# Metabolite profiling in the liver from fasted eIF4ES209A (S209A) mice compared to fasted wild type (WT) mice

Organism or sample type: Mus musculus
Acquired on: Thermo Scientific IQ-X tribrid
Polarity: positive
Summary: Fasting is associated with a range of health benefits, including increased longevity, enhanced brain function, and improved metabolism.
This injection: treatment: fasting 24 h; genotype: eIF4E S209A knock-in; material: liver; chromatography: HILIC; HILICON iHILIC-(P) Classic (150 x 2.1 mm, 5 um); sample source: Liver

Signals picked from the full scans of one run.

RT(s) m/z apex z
236 246.170 6.0e5 -
236 520.341 5.5e5 1
236 756.555 4.9e5 1
236 764.523 3.5e5 -
236 136.065 3.0e5 -
236 522.356 2.8e5 -
236 786.600 2.0e5 1
236 810.600 1.9e5 1
236 136.068 1.6e5 -
236 781.558 1.3e5 -
236 833.590 1.2e5 -
236 302.197 1.1e5 -
236 531.408 8.9e4 -
236 251.097 8.4e4 -
236 249.174 5.6e4 -
236 290.135 5.5e4 -
236 214.144 5.4e4 -
236 261.145 5.0e4 -
236 231.134 5.0e4 -
236 179.093 4.9e4 -
237 257.113 1.7e5 -
237 201.053 1.6e5 -
237 371.169 9.1e4 -
237 142.063 8.9e4 -
237 688.211 5.8e4 -
237 194.048 4.5e4 -
237 127.016 4.2e4 -
239 114.070 2.9e5 -
239 114.072 1.2e5 -
239 764.380 5.4e4 -
240 325.155 4.4e5 1
240 115.063 3.0e5 -
240 88.076 3.0e5 -
240 186.088 1.7e5 -
240 274.165 1.5e5 -
240 208.118 8.9e4 -
240 200.092 7.6e4 -
240 228.123 4.6e4 -
240 217.015 4.6e4 -
240 209.096 4.1e4 -
240 332.207 4.1e4 -
242 136.048 7.7e4 -
242 114.074 5.9e4 -
242 159.077 5.6e4 -
242 169.061 3.7e4 -
243 756.555 3.9e5 1
243 764.523 2.4e5 -
243 780.554 2.4e5 1
243 832.586 2.3e5 -
243 786.600 2.1e5 1
243 834.600 1.7e5 1
243 810.600 1.6e5 1
243 830.570 1.0e5 -
243 805.558 8.3e4 -
243 531.409 7.8e4 1
243 228.269 7.4e4 -
243 792.554 5.0e4 -
245 351.177 2.2e5 1
245 685.314 9.2e4 1
245 332.189 6.6e4 -
245 790.539 6.2e4 -
245 460.380 5.8e4 -
245 290.143 5.7e4 -
245 174.076 4.7e4 -
245 224.078 3.6e4 -
246 296.135 3.3e5 1
246 162.076 2.2e5 -
246 181.053 9.0e4 -
246 164.038 8.6e4 -
248 126.066 2.7e5 -
248 144.066 1.4e5 -
248 117.102 5.4e4 -
249 130.050 5.6e5 1
249 169.097 3.1e5 1
249 231.098 1.9e5 -
249 804.554 1.4e5 -
249 205.064 1.1e5 -
249 333.149 9.8e4 -
249 487.215 8.6e4 -
249 269.125 8.4e4 -
249 152.071 6.1e4 -
249 380.186 5.1e4 -
249 828.553 4.2e4 -
249 297.161 4.2e4 -
249 201.087 4.2e4 -
249 215.094 4.1e4 -
249 212.111 3.8e4 -
251 130.061 5.7e5 -
251 524.372 5.3e5 1
251 130.123 4.0e5 1
251 305.171 1.6e5 -
251 833.589 1.1e5 -
251 350.122 1.1e5 -
251 87.055 1.0e5 -
251 212.107 9.3e4 -
251 195.088 6.2e4 -
251 248.150 6.2e4 -
251 176.092 5.8e4 -
251 229.119 5.4e4 -
251 366.096 4.8e4 -
251 232.064 4.3e4 -
251 276.113 3.8e4 -
251 186.222 3.6e4 -
252 520.341 5.1e5 1
252 415.172 3.3e5 1
252 146.118 3.3e5 1
252 113.035 3.1e5 -
252 522.356 2.3e5 -
252 139.098 2.2e5 -
252 334.114 1.7e5 -
252 352.125 1.6e5 1
252 544.341 1.5e5 1
252 568.341 1.2e5 1
252 212.084 1.1e5 -
252 250.129 1.0e5 -
252 212.086 9.4e4 -
252 139.050 8.5e4 -
252 242.114 8.3e4 -
252 316.103 8.2e4 -
252 533.326 7.1e4 -
252 518.323 7.0e4 -
252 227.184 6.8e4 -
252 400.343 6.6e4 -
252 258.145 6.4e4 -
252 310.129 6.4e4 -
252 174.113 5.6e4 -
252 403.170 5.0e4 -
252 299.101 4.5e4 -
252 314.092 4.4e4 -
252 480.279 4.1e4 -
252 236.132 4.0e4 -
252 212.080 4.0e4 -
254 207.113 4.6e5 -
254 173.129 4.1e5 -
254 138.055 3.2e5 -
254 157.061 2.2e5 -
254 232.129 1.8e5 -
254 576.296 1.7e5 1
254 267.059 1.7e5 -
254 290.197 1.4e5 -
254 186.076 1.4e5 -
254 195.049 1.2e5 -
254 374.107 8.7e4 -
254 192.102 7.6e4 -
254 353.156 6.9e4 -
254 211.023 6.6e4 -
254 194.048 6.2e4 -
254 643.267 5.5e4 -
254 330.174 5.3e4 -
254 348.239 5.3e4 -
254 504.238 5.1e4 -
254 156.077 4.6e4 -
254 246.134 4.5e4 -
254 486.234 4.4e4 -
254 390.081 4.2e4 -
254 478.148 4.2e4 -
255 250.051 5.3e5 1
255 274.165 1.7e5 1
255 264.196 1.4e5 1
255 260.161 7.2e4 -
255 275.076 6.3e4 -
255 239.103 6.2e4 -
255 291.050 4.5e4 -
257 346.223 2.3e5 1
257 638.228 2.1e5 1
257 203.103 1.3e5 -
257 308.092 1.0e5 -
257 316.137 8.2e4 -
258 129.102 2.9e5 1
258 315.228 1.3e5 -
258 505.243 6.6e4 -
258 328.224 6.6e4 -
258 152.057 5.4e4 -
258 159.115 5.2e4 -
258 256.097 4.9e4 -
258 309.130 4.1e4 -
260 158.125 1.1e5 -
260 385.119 5.8e4 -
260 116.107 5.5e4 -
260 158.108 4.3e4 -
261 158.110 9.4e4 -
261 375.250 6.0e4 -
263 98.071 3.2e5 -
263 392.150 3.1e5 1
263 464.207 4.5e4 -
264 226.083 3.4e5 -
264 218.119 9.8e4 -
264 446.197 9.5e4 -
264 283.129 7.3e4 -
264 218.989 4.9e4 -
264 423.218 3.6e4 -
266 166.080 5.1e5 -
266 219.137 4.4e5 -
266 764.523 3.7e5 1
266 159.065 3.5e5 -
266 524.372 3.1e5 1
266 85.029 2.9e5 -
266 362.233 2.8e5 1
266 784.582 2.8e5 1
266 161.092 2.8e5 -
266 756.554 2.5e5 1
266 520.340 2.4e5 1
266 730.167 2.3e5 1
266 832.585 2.0e5 1
266 141.066 1.8e5 -
266 240.109 1.6e5 -
266 780.554 1.4e5 1
266 786.600 1.2e5 -
266 171.077 1.2e5 -
266 522.356 1.1e5 1
266 810.600 1.0e5 1
266 804.554 9.4e4 1
266 544.341 9.3e4 -
266 790.539 9.2e4 -
266 834.600 8.6e4 -
266 246.170 8.3e4 -
266 188.069 7.2e4 -
266 604.328 6.7e4 -
266 348.071 6.4e4 -
266 568.341 5.9e4 -
266 531.409 5.9e4 -
266 217.294 5.0e4 -
266 830.569 4.9e4 1
266 335.007 4.3e4 -
266 213.094 4.0e4 -
266 162.113 3.9e4 -
266 274.202 3.8e4 -
266 520.233 3.6e4 -
267 131.049 5.6e5 1
267 344.208 5.0e5 1
267 138.043 4.8e5 1
267 218.149 4.1e5 -
267 273.085 3.1e5 -
267 159.028 3.0e5 -
267 167.083 2.5e5 -
267 120.086 2.0e5 -
267 197.059 1.6e5 -
267 432.384 1.2e5 1
267 218.159 1.1e5 -
267 624.212 1.1e5 -
267 218.162 1.1e5 -
267 237.087 1.0e5 -
267 548.298 9.6e4 -
267 188.092 8.1e4 -
267 292.139 7.8e4 -
267 346.133 4.6e4 -
267 190.087 4.5e4 -
267 200.237 3.7e4 -
269 103.054 5.3e5 1
269 166.093 5.0e5 -
269 192.105 4.4e5 -
269 332.146 4.3e5 1
269 175.079 3.0e5 -
269 137.039 1.9e5 -
269 166.097 1.7e5 -
269 349.161 1.7e5 -
269 107.049 1.6e5 -
269 236.113 1.3e5 -
269 461.255 1.2e5 -
269 175.002 1.2e5 -
269 206.102 9.7e4 -
269 166.073 9.7e4 -
269 227.103 9.3e4 -
269 166.099 9.1e4 -
269 137.054 9.1e4 -
269 121.078 7.7e4 -
269 118.065 6.1e4 -
269 270.113 5.6e4 -
269 186.129 4.8e4 -
269 166.651 3.9e4 -
270 168.077 1.5e5 -
270 422.214 1.5e5 -
270 348.148 6.4e4 -
270 120.087 5.3e4 -
272 228.098 5.2e5 1
272 330.060 2.8e5 1
272 241.155 2.6e5 -
272 242.114 1.5e5 -
272 360.202 7.4e4 -
272 162.022 4.7e4 -
272 338.147 4.1e4 -
274 217.119 6.1e5 -
274 298.115 1.5e5 -
274 212.086 1.0e5 -
274 431.215 6.9e4 -
274 301.140 6.8e4 -
274 414.179 5.1e4 -
274 154.086 5.0e4 -
274 386.218 4.8e4 -
274 74.060 4.3e4 -
274 317.146 4.2e4 -
274 193.134 4.0e4 -
275 226.180 5.5e5 1
275 222.043 4.3e5 -
275 231.134 2.9e5 -
275 194.118 1.1e5 -
275 304.151 1.0e5 -
275 186.087 8.7e4 -
275 319.141 8.3e4 -
275 333.168 5.8e4 -
275 108.048 4.3e4 -
275 433.249 3.6e4 -
277 102.055 5.9e5 -
277 194.085 5.1e5 1
277 144.066 4.2e5 1
277 286.090 3.8e5 1
277 190.108 3.4e5 -
277 215.103 2.1e5 -
277 173.092 2.1e5 -
277 120.066 1.9e5 -
277 155.045 1.8e5 -
277 265.086 1.8e5 -
277 160.097 1.5e5 -
277 189.123 1.4e5 -
277 246.097 1.3e5 -
277 116.071 1.2e5 -
277 221.035 1.1e5 -
277 373.159 1.0e5 -
277 291.155 8.4e4 -
277 228.087 7.9e4 -
277 302.064 7.4e4 -
277 313.177 7.1e4 -
277 495.239 6.9e4 -
277 385.162 6.4e4 -
277 271.140 6.0e4 -
277 100.076 5.5e4 -
277 134.081 4.8e4 -
277 324.129 4.8e4 -
277 254.112 4.7e4 -
277 297.160 4.7e4 -
278 207.124 2.9e5 -
278 232.155 2.8e5 1
278 114.055 2.4e5 -
278 86.060 1.6e5 -
278 269.125 1.5e5 -
278 598.299 1.5e5 1
278 102.128 1.4e5 -
278 128.071 1.3e5 -
278 298.097 1.3e5 -
278 250.094 1.3e5 -
278 239.139 1.2e5 -
278 174.185 1.0e5 -
278 365.208 9.1e4 -
278 400.245 9.0e4 -
278 212.107 8.9e4 -
278 130.061 8.8e4 -
278 342.192 8.5e4 -
278 194.154 7.9e4 -
278 224.151 7.8e4 -
278 274.093 6.4e4 -
278 383.219 5.9e4 -
278 146.081 5.7e4 -
278 310.202 5.5e4 -
278 612.299 5.3e4 -
278 227.139 5.2e4 -
278 292.103 5.1e4 -
278 346.238 4.7e4 -
278 123.964 3.8e4 -
278 274.140 3.7e4 -
280 254.125 6.0e5 1
280 270.120 5.2e5 1
280 110.071 3.4e5 -
280 180.077 3.0e5 -
280 199.085 2.5e5 -
280 202.071 2.0e5 -
280 112.087 1.8e5 -
280 152.082 1.7e5 -
280 156.077 1.7e5 -
280 201.087 1.3e5 -
280 573.175 1.2e5 1
280 99.055 1.1e5 -
280 233.915 9.9e4 -
280 168.066 9.7e4 -
280 269.136 9.0e4 -
280 235.913 8.7e4 -
280 121.966 8.3e4 -
280 212.165 7.5e4 -
280 465.213 7.1e4 -
280 322.162 4.6e4 -
281 241.080 4.2e5 1
281 178.086 2.5e5 -
281 184.061 1.5e5 -
281 257.054 1.2e5 -
281 351.096 1.1e5 -
281 198.101 6.4e4 -
281 345.128 6.0e4 -
281 240.090 4.9e4 -
281 288.145 4.9e4 -
281 409.176 4.6e4 -
281 103.956 4.5e4 -
283 200.128 5.0e5 1
283 185.627 2.7e5 -
283 144.109 1.5e5 -
283 186.113 1.4e5 -
283 318.192 8.3e4 -
283 406.165 5.9e4 -
283 381.188 4.0e4 -
283 246.134 3.9e4 -
283 208.128 3.6e4 -
284 310.140 1.0e5 -
